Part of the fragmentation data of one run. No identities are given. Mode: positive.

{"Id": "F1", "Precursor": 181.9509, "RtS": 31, "ms2": [[93.073, 92], [96.937, 121], [96.960, 101], [97.968, 1000], [98.973, 137], [100.935, 193], [101.949, 104], [107.000, 111], [113.964, 186], [118.941, 125], [136.955, 115], [141.958, 138], [154.966, 94], [156.078, 96]]}

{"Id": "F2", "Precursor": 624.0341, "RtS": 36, "ms2": [[393.970, 34], [413.976, 29], [415.972, 25], [455.985, 23], [475.991, 43], [477.991, 74], [540.005, 162], [541.009, 20], [558.017, 77], [622.029, 1000], [624.033, 34]]}

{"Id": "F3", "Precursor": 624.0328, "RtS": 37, "ms2": [[331.952, 20], [351.959, 23], [353.954, 24], [393.969, 49], [413.979, 25], [415.974, 24], [455.987, 32], [475.996, 44], [477.988, 76], [540.006, 125], [558.017, 41], [622.029, 1000], [624.033, 27]]}

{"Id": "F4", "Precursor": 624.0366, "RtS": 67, "ms2": [[331.954, 23], [393.970, 32], [413.975, 26], [455.988, 26], [475.992, 30], [477.989, 54], [540.005, 175], [558.016, 51], [622.029, 1000], [624.036, 27]]}

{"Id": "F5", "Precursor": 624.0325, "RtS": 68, "ms2": [[289.943, 24], [331.953, 24], [393.969, 40], [413.977, 33], [415.972, 38], [455.985, 33], [457.982, 21], [475.993, 40], [477.991, 67], [540.005, 153], [541.010, 21], [558.017, 72], [622.029, 1000], [624.036, 34]]}

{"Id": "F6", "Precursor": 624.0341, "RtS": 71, "ms2": [[125.991, 20], [269.935, 20], [331.955, 23], [351.959, 21], [393.970, 42], [413.978, 35], [415.972, 40], [455.984, 42], [475.992, 46], [477.990, 84], [540.004, 192], [541.008, 27], [558.016, 59], [622.028, 1000]]}

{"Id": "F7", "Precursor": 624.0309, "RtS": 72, "ms2": [[125.991, 25], [269.938, 25], [331.955, 28], [351.958, 24], [393.970, 65], [413.977, 24], [415.972, 20], [455.987, 43], [475.993, 60], [477.988, 71], [540.006, 138], [558.016, 67], [622.029, 1000], [624.034, 38]]}

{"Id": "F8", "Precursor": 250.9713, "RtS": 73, "ms2": [[48.998, 133], [98.984, 119], [115.959, 1000], [116.962, 191], [120.056, 111], [120.957, 107], [133.967, 366], [138.028, 118], [168.923, 150], [188.928, 130], [203.947, 111], [215.067, 140], [225.997, 119], [234.185, 107]]}

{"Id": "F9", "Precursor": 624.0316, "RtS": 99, "ms2": [[289.941, 22], [331.952, 28], [393.971, 39], [413.977, 29], [415.971, 33], [455.985, 31], [475.995, 41], [477.992, 38], [540.004, 163], [541.015, 34], [558.015, 49], [622.030, 1000], [624.032, 39]]}

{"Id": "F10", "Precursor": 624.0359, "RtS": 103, "ms2": [[289.941, 21], [331.951, 38], [351.960, 21], [393.973, 46], [413.975, 31], [415.973, 31], [455.985, 43], [475.994, 38], [477.988, 54], [540.006, 130], [541.009, 28], [558.015, 58], [622.029, 1000], [624.036, 35]]}

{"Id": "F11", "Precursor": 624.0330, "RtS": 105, "ms2": [[331.953, 34], [393.973, 47], [413.972, 26], [415.972, 32], [455.989, 32], [475.994, 37], [477.990, 83], [540.008, 154], [541.004, 26], [558.015, 73], [622.029, 1000], [624.030, 34]]}

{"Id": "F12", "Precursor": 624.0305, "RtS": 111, "ms2": [[289.941, 25], [331.956, 21], [351.961, 34], [393.968, 51], [413.975, 22], [415.970, 36], [455.984, 46], [475.995, 53], [477.987, 66], [540.005, 146], [541.009, 26], [558.017, 65], [622.029, 1000], [624.038, 30]]}

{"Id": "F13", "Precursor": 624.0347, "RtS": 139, "ms2": [[274.930, 28], [331.950, 26], [351.954, 30], [393.967, 44], [395.964, 31], [413.981, 33], [455.988, 40], [476.001, 52], [477.989, 54], [540.005, 153], [541.008, 27], [558.014, 49], [622.030, 1000], [624.038, 38]]}

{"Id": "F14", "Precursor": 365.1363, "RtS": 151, "ms2": [[170.994, 93], [180.995, 84], [183.186, 143], [187.024, 148], [215.052, 95], [227.167, 85], [242.106, 85], [243.101, 120], [277.075, 85], [319.235, 88], [323.161, 85], [327.196, 138], [327.225, 93], [365.136, 1000]]}

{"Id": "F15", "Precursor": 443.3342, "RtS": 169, "ms2": [[137.100, 84], [149.123, 72], [151.078, 73], [178.167, 72], [186.931, 72], [232.056, 73], [315.135, 79], [327.227, 120], [329.247, 86], [375.901, 78], [379.203, 122], [400.167, 91], [441.185, 77], [443.334, 1000]]}

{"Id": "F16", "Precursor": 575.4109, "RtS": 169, "ms2": [[173.092, 119], [181.035, 92], [183.103, 89], [205.085, 95], [209.112, 86], [268.806, 88], [312.754, 107], [327.243, 96], [334.240, 137], [351.190, 91], [418.252, 129], [451.976, 92], [464.768, 92], [575.408, 1000]]}

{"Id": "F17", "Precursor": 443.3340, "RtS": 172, "ms2": [[147.969, 51], [159.115, 51], [165.088, 51], [183.997, 47], [186.977, 48], [206.074, 59], [219.106, 66], [265.087, 57], [306.247, 49], [315.806, 61], [375.192, 49], [441.290, 78], [441.324, 55], [443.333, 1000]]}

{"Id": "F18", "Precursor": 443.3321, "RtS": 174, "ms2": [[109.062, 155], [144.974, 173], [159.033, 175], [162.914, 213], [172.988, 162], [188.085, 162], [201.026, 237], [219.144, 164], [265.136, 173], [294.043, 160], [403.294, 149], [404.157, 153], [441.281, 186], [443.329, 1000]]}

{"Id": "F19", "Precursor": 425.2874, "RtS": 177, "ms2": [[169.057, 102], [174.989, 149], [177.005, 154], [182.058, 97], [189.014, 94], [276.103, 98], [281.973, 96], [283.983, 124], [324.340, 92], [336.940, 97], [343.193, 145], [343.263, 91], [379.207, 93], [425.287, 1000]]}

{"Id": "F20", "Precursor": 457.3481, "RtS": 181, "ms2": [[147.119, 92], [159.966, 101], [172.137, 107], [200.198, 101], [222.197, 91], [243.884, 97], [278.104, 119], [298.044, 133], [299.219, 91], [301.147, 91], [354.221, 106], [388.232, 125], [431.721, 104], [457.348, 1000]]}

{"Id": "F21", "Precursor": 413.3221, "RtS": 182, "ms2": [[95.090, 89], [107.966, 108], [111.118, 89], [114.090, 108], [116.985, 97], [123.085, 110], [211.100, 102], [215.262, 95], [226.870, 88], [247.108, 103], [306.807, 89], [410.481, 124], [411.469, 224], [413.324, 1000]]}

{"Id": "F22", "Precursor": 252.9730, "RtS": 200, "ms2": [[104.911, 90], [108.049, 91], [115.964, 1000], [116.970, 143], [117.960, 453], [119.954, 156], [125.964, 151], [133.982, 98], [133.999, 121], [137.973, 101], [139.980, 82], [190.877, 125], [191.898, 86], [214.054, 113]]}

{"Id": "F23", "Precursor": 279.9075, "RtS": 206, "ms2": [[62.887, 106], [91.056, 114], [110.102, 106], [114.954, 107], [116.970, 106], [149.023, 1000], [150.025, 143], [171.861, 167], [174.903, 135], [189.876, 213], [208.884, 172], [213.895, 140], [235.883, 111], [236.878, 154]]}

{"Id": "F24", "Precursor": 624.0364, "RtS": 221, "ms2": [[291.939, 21], [331.954, 34], [393.969, 40], [413.976, 40], [415.973, 43], [455.985, 47], [475.994, 45], [477.984, 71], [478.051, 21], [540.004, 141], [541.008, 22], [558.018, 64], [622.030, 1000], [624.032, 29]]}

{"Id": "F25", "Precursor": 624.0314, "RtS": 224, "ms2": [[291.936, 21], [331.956, 28], [351.956, 22], [393.969, 38], [413.973, 23], [455.988, 40], [475.997, 22], [477.987, 52], [540.004, 151], [541.009, 22], [558.014, 51], [622.029, 1000], [624.036, 34]]}

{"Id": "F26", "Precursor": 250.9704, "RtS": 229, "ms2": [[98.963, 66], [113.964, 67], [114.966, 122], [115.960, 1000], [117.958, 100], [124.086, 77], [131.973, 62], [133.970, 301], [145.904, 71], [172.061, 77], [181.921, 81], [206.892, 79], [223.143, 80], [227.973, 74]]}

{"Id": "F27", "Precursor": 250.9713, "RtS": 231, "ms2": [[53.988, 90], [97.992, 122], [99.984, 112], [114.986, 84], [115.959, 1000], [117.959, 210], [133.970, 391], [166.955, 85], [178.057, 82], [178.917, 95], [181.027, 98], [205.926, 92], [229.055, 89], [248.880, 86]]}

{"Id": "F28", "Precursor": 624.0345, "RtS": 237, "ms2": [[331.955, 26], [393.972, 32], [413.978, 42], [415.976, 25], [455.987, 31], [457.982, 22], [475.993, 44], [477.987, 65], [540.006, 159], [541.010, 26], [558.016, 54], [622.029, 1000], [624.035, 34]]}

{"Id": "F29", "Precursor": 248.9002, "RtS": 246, "ms2": [[48.906, 129], [107.062, 95], [113.962, 249], [115.959, 1000], [124.087, 85], [131.974, 222], [133.969, 370], [141.955, 85], [151.977, 122], [154.963, 88], [167.913, 122], [168.928, 88], [185.931, 176], [200.888, 104]]}

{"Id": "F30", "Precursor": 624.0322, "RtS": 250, "ms2": [[331.956, 27], [351.959, 25], [393.970, 26], [413.977, 33], [415.971, 27], [455.988, 28], [475.995, 53], [477.989, 48], [540.006, 151], [541.008, 25], [558.015, 36], [622.029, 1000], [624.032, 30]]}

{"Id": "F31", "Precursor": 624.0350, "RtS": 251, "ms2": [[331.955, 23], [393.969, 27], [411.987, 21], [455.986, 29], [475.994, 32], [477.985, 63], [540.005, 161], [541.004, 23], [558.014, 70], [622.029, 1000], [624.033, 34]]}

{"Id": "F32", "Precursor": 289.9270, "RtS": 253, "ms2": [[112.901, 128], [115.959, 1000], [133.968, 465], [156.882, 125], [172.859, 190], [174.897, 145], [190.874, 159], [201.886, 133], [208.879, 163], [209.937, 129], [219.902, 163], [220.900, 114], [226.894, 141], [227.959, 117]]}

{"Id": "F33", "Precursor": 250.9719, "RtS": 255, "ms2": [[113.964, 120], [115.959, 1000], [116.961, 132], [131.975, 87], [133.970, 225], [134.975, 70], [146.913, 94], [149.908, 66], [151.981, 66], [185.929, 83], [188.961, 70], [191.929, 77], [203.938, 132], [224.937, 68]]}

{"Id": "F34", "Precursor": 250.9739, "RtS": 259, "ms2": [[62.895, 47], [97.991, 78], [113.963, 138], [115.959, 1000], [116.964, 84], [117.959, 50], [133.969, 171], [137.965, 50], [151.980, 127], [170.957, 65], [203.916, 55], [203.936, 49], [220.925, 47], [222.885, 51]]}

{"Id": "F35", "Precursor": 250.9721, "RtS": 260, "ms2": [[97.961, 48], [97.994, 86], [100.002, 54], [113.964, 107], [115.960, 1000], [117.960, 120], [133.970, 329], [160.914, 61], [167.955, 51], [170.954, 66], [179.101, 59], [184.923, 49], [188.966, 89], [199.005, 56]]}

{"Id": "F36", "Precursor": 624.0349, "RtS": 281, "ms2": [[289.943, 20], [331.951, 25], [393.970, 38], [413.978, 27], [415.970, 23], [455.986, 34], [475.995, 58], [477.988, 70], [540.004, 185], [541.003, 26], [558.016, 83], [622.030, 1000], [624.030, 23]]}

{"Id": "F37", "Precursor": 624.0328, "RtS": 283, "ms2": [[393.970, 27], [455.984, 24], [475.994, 35], [477.989, 80], [540.006, 154], [541.005, 28], [558.017, 53], [622.030, 1000], [624.032, 33]]}

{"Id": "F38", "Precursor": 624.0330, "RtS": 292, "ms2": [[289.942, 24], [331.953, 22], [351.958, 24], [393.972, 47], [413.977, 27], [415.972, 25], [455.987, 36], [475.994, 49], [477.988, 73], [540.005, 154], [541.008, 22], [558.016, 51], [622.029, 1000], [624.037, 26]]}

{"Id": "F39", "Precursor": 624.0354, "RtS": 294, "ms2": [[331.951, 21], [393.970, 36], [413.980, 31], [415.970, 29], [455.989, 45], [475.992, 27], [477.990, 55], [540.005, 127], [541.004, 20], [558.016, 57], [622.028, 1000], [624.033, 32]]}

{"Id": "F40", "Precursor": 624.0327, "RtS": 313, "ms2": [[393.973, 34], [413.974, 24], [415.975, 25], [455.985, 28], [475.990, 28], [477.990, 64], [540.006, 118], [558.015, 37], [622.029, 1000], [624.031, 26]]}

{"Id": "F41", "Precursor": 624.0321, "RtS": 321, "ms2": [[331.955, 36], [393.969, 51], [413.977, 25], [415.970, 27], [455.984, 27], [477.988, 59], [540.005, 159], [541.012, 25], [558.017, 74], [622.030, 1000], [624.032, 33]]}

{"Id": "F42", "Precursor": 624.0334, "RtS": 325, "ms2": [[331.952, 22], [351.958, 23], [393.971, 34], [413.975, 33], [415.971, 23], [455.984, 41], [475.995, 36], [477.987, 64], [540.004, 148], [541.008, 26], [558.014, 42], [622.029, 1000], [624.032, 32]]}

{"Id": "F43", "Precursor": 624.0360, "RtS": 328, "ms2": [[289.943, 21], [333.954, 21], [351.958, 27], [393.969, 49], [413.976, 30], [415.973, 27], [455.986, 48], [475.992, 56], [477.988, 68], [540.005, 177], [541.005, 36], [558.015, 60], [622.029, 1000], [624.034, 20]]}

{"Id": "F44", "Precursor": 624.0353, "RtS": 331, "ms2": [[331.954, 35], [351.958, 24], [393.972, 30], [413.974, 37], [415.972, 32], [455.988, 40], [475.992, 36], [477.988, 61], [478.992, 20], [540.006, 134], [541.017, 21], [558.018, 54], [622.029, 1000], [624.037, 30]]}

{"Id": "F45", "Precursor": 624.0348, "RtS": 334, "ms2": [[351.961, 25], [393.969, 39], [413.976, 33], [415.973, 31], [455.986, 41], [475.990, 37], [477.991, 65], [540.006, 160], [541.008, 33], [558.018, 70], [622.030, 1000], [624.035, 30]]}

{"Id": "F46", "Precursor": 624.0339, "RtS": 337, "ms2": [[269.937, 24], [351.966, 29], [354.944, 23], [393.970, 40], [413.977, 43], [415.971, 45], [455.986, 42], [475.994, 59], [477.989, 73], [540.006, 165], [541.013, 29], [558.016, 61], [622.029, 1000], [624.032, 38]]}

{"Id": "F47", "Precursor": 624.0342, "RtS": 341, "ms2": [[289.945, 30], [331.950, 52], [393.968, 36], [413.973, 27], [415.975, 24], [455.986, 40], [475.997, 63], [477.988, 50], [478.995, 21], [540.007, 131], [541.010, 23], [558.015, 50], [622.029, 1000], [624.034, 34]]}

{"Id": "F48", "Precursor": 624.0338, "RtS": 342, "ms2": [[393.971, 36], [413.972, 32], [455.982, 26], [475.996, 42], [477.991, 40], [540.007, 144], [541.009, 27], [558.016, 50], [622.029, 1000], [624.032, 33]]}

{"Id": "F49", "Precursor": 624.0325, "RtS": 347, "ms2": [[331.956, 24], [393.968, 41], [413.975, 33], [415.970, 31], [455.987, 35], [457.984, 21], [475.995, 38], [477.988, 65], [540.005, 154], [541.003, 24], [558.016, 52], [622.029, 1000], [624.030, 31]]}

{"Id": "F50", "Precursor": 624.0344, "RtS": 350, "ms2": [[267.939, 23], [331.953, 29], [393.973, 49], [413.976, 21], [415.970, 38], [455.987, 45], [475.992, 36], [477.988, 70], [540.004, 138], [541.004, 26], [558.014, 48], [622.029, 1000], [624.035, 28]]}

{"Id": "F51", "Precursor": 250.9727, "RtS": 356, "ms2": [[115.960, 1000], [127.998, 95], [133.968, 208], [138.107, 130], [151.979, 97], [152.953, 97], [154.909, 104], [185.928, 198], [187.029, 105], [188.971, 97], [193.052, 110], [203.950, 130], [205.113, 125], [249.221, 90]]}

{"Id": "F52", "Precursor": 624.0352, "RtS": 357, "ms2": [[269.939, 22], [393.968, 46], [413.977, 56], [415.973, 31], [455.985, 45], [475.992, 52], [477.991, 68], [540.008, 140], [541.006, 31], [558.018, 55], [622.029, 1000], [624.031, 20]]}

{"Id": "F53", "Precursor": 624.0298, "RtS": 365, "ms2": [[393.971, 48], [413.978, 24], [415.972, 22], [455.989, 32], [457.984, 22], [475.994, 36], [477.990, 75], [540.006, 114], [541.006, 21], [558.016, 70], [622.028, 1000], [624.023, 34]]}

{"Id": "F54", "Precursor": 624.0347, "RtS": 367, "ms2": [[289.942, 25], [331.956, 20], [351.960, 33], [393.972, 46], [415.972, 23], [455.987, 45], [475.996, 42], [477.989, 72], [540.008, 135], [558.016, 56], [559.021, 23], [622.029, 1000], [624.032, 46]]}

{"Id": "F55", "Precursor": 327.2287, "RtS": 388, "ms2": [[101.989, 162], [103.865, 155], [105.072, 252], [131.017, 144], [165.113, 241], [170.999, 162], [174.988, 197], [175.009, 147], [183.129, 151], [201.996, 147], [215.884, 193], [261.906, 142], [325.206, 175], [327.227, 1000]]}

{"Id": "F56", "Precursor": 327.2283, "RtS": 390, "ms2": [[115.966, 212], [143.056, 203], [184.091, 163], [187.173, 174], [192.871, 176], [197.127, 154], [198.007, 154], [200.995, 179], [218.879, 221], [230.863, 203], [235.906, 243], [243.878, 230], [325.210, 721], [327.231, 1000]]}

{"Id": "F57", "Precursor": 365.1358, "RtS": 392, "ms2": [[49.902, 116], [75.070, 110], [108.051, 100], [115.050, 115], [156.979, 104], [163.089, 118], [164.116, 100], [179.034, 116], [185.954, 115], [187.002, 118], [189.010, 102], [323.193, 108], [363.217, 112], [365.131, 1000]]}

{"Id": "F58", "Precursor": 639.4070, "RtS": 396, "ms2": [[160.004, 92], [226.949, 89], [309.123, 87], [323.193, 92], [327.228, 253], [339.195, 92], [357.224, 103], [358.235, 88], [361.308, 109], [362.325, 113], [365.135, 127], [374.190, 117], [625.203, 89], [639.404, 1000]]}

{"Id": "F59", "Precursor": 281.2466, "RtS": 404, "ms2": [[111.078, 93], [131.079, 84], [132.084, 84], [149.023, 1000], [150.021, 142], [153.131, 87], [163.147, 84], [169.096, 86], [187.881, 91], [200.868, 87], [223.208, 88], [236.176, 105], [239.138, 118], [276.982, 96]]}

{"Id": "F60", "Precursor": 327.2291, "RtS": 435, "ms2": [[115.967, 303], [116.972, 278], [193.871, 307], [194.864, 322], [210.882, 320], [220.865, 324], [221.877, 275], [230.875, 322], [233.898, 682], [238.880, 477], [243.883, 411], [245.879, 369], [261.894, 318], [327.228, 1000]]}

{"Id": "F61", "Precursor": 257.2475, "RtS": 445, "ms2": [[115.964, 1000], [117.958, 517], [119.957, 349], [192.870, 481], [194.868, 625], [203.884, 302], [204.858, 241], [210.885, 599], [211.884, 209], [213.880, 282], [215.889, 295], [216.890, 392], [228.891, 332], [231.872, 226]]}

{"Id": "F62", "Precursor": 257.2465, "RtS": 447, "ms2": [[115.964, 1000], [117.957, 532], [192.869, 347], [194.876, 175], [202.866, 373], [210.882, 623], [211.885, 155], [213.889, 182], [215.888, 282], [228.897, 234], [230.878, 204], [233.896, 210], [234.895, 147], [235.897, 256]]}

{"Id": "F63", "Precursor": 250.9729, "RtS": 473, "ms2": [[97.995, 105], [113.964, 168], [115.959, 1000], [116.961, 122], [117.958, 147], [133.971, 355], [167.916, 71], [175.080, 59], [177.909, 105], [185.923, 108], [187.875, 63], [190.930, 63], [203.876, 69], [208.883, 61]]}

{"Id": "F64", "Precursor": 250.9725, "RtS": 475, "ms2": [[108.041, 85], [113.964, 129], [114.959, 87], [115.960, 1000], [117.961, 93], [117.995, 84], [133.968, 325], [157.894, 97], [167.918, 112], [175.896, 85], [188.976, 92], [189.087, 85], [203.942, 118], [222.959, 90]]}

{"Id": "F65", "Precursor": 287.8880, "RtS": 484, "ms2": [[112.880, 154], [128.872, 256], [133.971, 178], [162.872, 181], [171.858, 169], [172.863, 501], [174.900, 186], [190.872, 1000], [200.866, 171], [201.865, 473], [208.880, 518], [210.927, 150], [219.872, 166], [226.891, 345]]}

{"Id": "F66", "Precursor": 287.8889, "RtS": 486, "ms2": [[113.961, 186], [128.871, 284], [140.974, 172], [143.859, 229], [156.862, 198], [162.878, 272], [172.861, 695], [174.902, 434], [180.884, 409], [190.873, 1000], [201.859, 209], [202.876, 215], [208.884, 981], [226.894, 654]]}

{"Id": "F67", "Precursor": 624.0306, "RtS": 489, "ms2": [[331.957, 26], [393.970, 43], [413.977, 28], [415.969, 37], [455.986, 49], [457.982, 20], [475.994, 30], [477.990, 78], [540.006, 130], [541.012, 29], [558.015, 51], [622.029, 1000], [624.032, 24]]}

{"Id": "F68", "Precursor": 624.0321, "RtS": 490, "ms2": [[331.954, 30], [393.967, 38], [413.977, 24], [415.968, 35], [455.987, 30], [475.990, 36], [477.988, 49], [540.006, 160], [541.006, 29], [558.017, 52], [622.029, 1000], [624.033, 24]]}

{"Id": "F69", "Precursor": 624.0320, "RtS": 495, "ms2": [[331.954, 27], [393.971, 30], [413.976, 24], [415.973, 27], [455.987, 28], [457.978, 21], [475.992, 41], [477.988, 60], [540.004, 199], [541.008, 34], [558.016, 36], [622.029, 1000], [624.034, 36]]}

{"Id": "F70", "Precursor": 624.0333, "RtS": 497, "ms2": [[269.937, 20], [393.969, 24], [413.979, 33], [415.975, 23], [455.985, 38], [475.993, 47], [477.988, 65], [540.007, 157], [558.015, 46], [622.028, 1000], [624.030, 30]]}

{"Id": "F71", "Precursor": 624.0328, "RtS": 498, "ms2": [[289.942, 24], [393.968, 56], [415.968, 54], [455.986, 40], [475.993, 39], [477.986, 72], [540.008, 173], [541.009, 26], [558.015, 43], [622.029, 1000], [624.033, 32]]}

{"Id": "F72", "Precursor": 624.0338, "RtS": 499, "ms2": [[331.955, 28], [351.961, 30], [393.970, 33], [413.977, 28], [415.974, 23], [455.989, 39], [475.991, 45], [477.988, 73], [540.006, 156], [558.016, 52], [622.029, 1000], [624.036, 35]]}

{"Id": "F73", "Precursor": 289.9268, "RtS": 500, "ms2": [[113.961, 212], [114.959, 133], [115.958, 1000], [128.063, 121], [133.970, 388], [152.945, 171], [172.859, 242], [174.903, 192], [193.049, 118], [201.889, 138], [219.907, 128], [226.894, 131], [255.775, 121], [282.932, 128]]}

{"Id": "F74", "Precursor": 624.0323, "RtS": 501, "ms2": [[393.969, 25], [413.976, 31], [415.972, 27], [455.987, 29], [475.991, 51], [477.989, 63], [540.005, 159], [541.011, 32], [558.015, 54], [622.028, 1000], [624.031, 26]]}

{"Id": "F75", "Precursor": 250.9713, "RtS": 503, "ms2": [[107.911, 55], [113.965, 67], [115.959, 1000], [117.961, 107], [130.997, 58], [133.970, 217], [134.966, 64], [143.042, 64], [152.997, 57], [162.871, 60], [169.909, 59], [183.011, 57], [203.938, 134], [234.119, 56]]}

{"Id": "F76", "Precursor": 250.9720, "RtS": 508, "ms2": [[56.006, 76], [97.994, 73], [113.965, 235], [115.958, 1000], [133.969, 414], [149.910, 103], [152.947, 86], [160.911, 98], [203.940, 85], [208.943, 111], [219.889, 75], [226.952, 114], [227.961, 103], [242.898, 71]]}

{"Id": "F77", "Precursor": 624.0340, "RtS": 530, "ms2": [[393.968, 34], [413.975, 25], [455.986, 38], [475.994, 36], [477.988, 55], [540.004, 150], [541.010, 27], [558.016, 59], [622.028, 1000], [624.034, 21]]}

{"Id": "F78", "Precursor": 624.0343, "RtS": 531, "ms2": [[331.951, 30], [351.959, 21], [393.971, 29], [415.970, 27], [455.985, 37], [475.992, 45], [477.988, 77], [540.005, 188], [541.007, 21], [558.018, 59], [622.029, 1000], [624.034, 35]]}

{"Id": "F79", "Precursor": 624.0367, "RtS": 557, "ms2": [[125.992, 20], [331.951, 29], [351.962, 22], [393.973, 41], [413.979, 27], [415.973, 28], [455.986, 35], [475.996, 45], [477.988, 49], [540.003, 133], [541.009, 29], [558.014, 50], [622.029, 1000], [624.034, 35]]}

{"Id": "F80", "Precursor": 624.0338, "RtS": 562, "ms2": [[331.951, 34], [353.955, 24], [393.968, 41], [413.980, 34], [415.972, 27], [455.987, 38], [475.991, 45], [477.990, 81], [478.991, 22], [540.005, 173], [541.011, 25], [558.016, 75], [622.029, 1000], [624.037, 37]]}

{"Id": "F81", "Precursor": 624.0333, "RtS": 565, "ms2": [[331.953, 25], [393.967, 56], [413.977, 21], [415.975, 20], [455.986, 36], [475.994, 57], [477.989, 72], [540.007, 138], [541.006, 24], [558.015, 56], [622.029, 1000], [624.035, 27]]}

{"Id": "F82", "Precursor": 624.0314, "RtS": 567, "ms2": [[351.959, 25], [373.961, 22], [393.970, 47], [413.975, 27], [415.972, 42], [455.983, 24], [475.993, 36], [477.986, 69], [540.007, 168], [541.010, 22], [558.014, 43], [622.029, 1000], [624.029, 24]]}

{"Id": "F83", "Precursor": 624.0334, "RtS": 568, "ms2": [[289.941, 23], [331.956, 35], [351.960, 25], [393.967, 56], [413.979, 26], [415.973, 32], [455.987, 37], [475.996, 44], [477.988, 56], [540.007, 146], [558.018, 64], [622.029, 1000], [624.031, 23]]}

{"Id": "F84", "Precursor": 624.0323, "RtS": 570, "ms2": [[269.933, 26], [331.953, 39], [393.968, 39], [413.976, 43], [415.974, 22], [455.986, 43], [457.986, 25], [475.991, 62], [477.989, 75], [540.004, 212], [541.003, 46], [558.014, 64], [622.029, 1000], [624.034, 37]]}

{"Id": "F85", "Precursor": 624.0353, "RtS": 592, "ms2": [[287.945, 29], [291.939, 24], [393.970, 51], [413.976, 26], [415.971, 20], [455.985, 46], [475.992, 51], [477.989, 51], [540.005, 165], [541.004, 26], [558.014, 61], [622.029, 1000], [624.032, 36]]}

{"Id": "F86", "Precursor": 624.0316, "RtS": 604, "ms2": [[351.959, 26], [393.971, 49], [413.976, 36], [415.972, 25], [475.991, 32], [477.986, 71], [540.007, 171], [541.004, 25], [558.018, 51], [622.029, 1000], [624.029, 49]]}

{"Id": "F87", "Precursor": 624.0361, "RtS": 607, "ms2": [[329.961, 22], [351.959, 23], [393.973, 26], [413.980, 24], [415.972, 21], [455.988, 30], [457.988, 25], [475.992, 33], [477.990, 53], [540.006, 113], [558.015, 34], [622.030, 1000], [624.031, 24]]}

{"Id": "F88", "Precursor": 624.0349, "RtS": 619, "ms2": [[229.924, 21], [351.959, 25], [393.971, 38], [395.968, 21], [413.976, 23], [415.971, 42], [475.993, 33], [477.989, 44], [540.007, 157], [558.014, 70], [622.029, 1000], [624.032, 23]]}

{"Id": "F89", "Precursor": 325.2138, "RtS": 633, "ms2": [[96.089, 112], [149.020, 123], [153.083, 83], [158.993, 213], [169.114, 96], [203.174, 90], [217.895, 99], [226.182, 95], [230.863, 132], [238.877, 96], [243.893, 123], [246.153, 100], [308.163, 108], [325.212, 1000]]}

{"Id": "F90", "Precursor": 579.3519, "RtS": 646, "ms2": [[214.080, 76], [231.057, 81], [301.138, 125], [323.085, 76], [327.228, 357], [359.177, 81], [371.166, 83], [391.137, 81], [428.222, 78], [453.209, 111], [489.015, 78], [493.242, 134], [577.420, 94], [579.349, 1000]]}

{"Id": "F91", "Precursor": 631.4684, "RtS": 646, "ms2": [[110.073, 61], [148.979, 56], [177.088, 54], [184.907, 67], [256.864, 56], [285.224, 58], [293.205, 60], [301.154, 54], [319.217, 59], [325.206, 112], [327.230, 1000], [328.231, 319], [328.270, 59], [441.265, 55]]}

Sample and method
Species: Homo sapiens
Instrument: maXis
Study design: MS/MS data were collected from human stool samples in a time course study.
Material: stool
Method: maXis instrument, MS/MS
Study: Human Stool Study from Human Stool
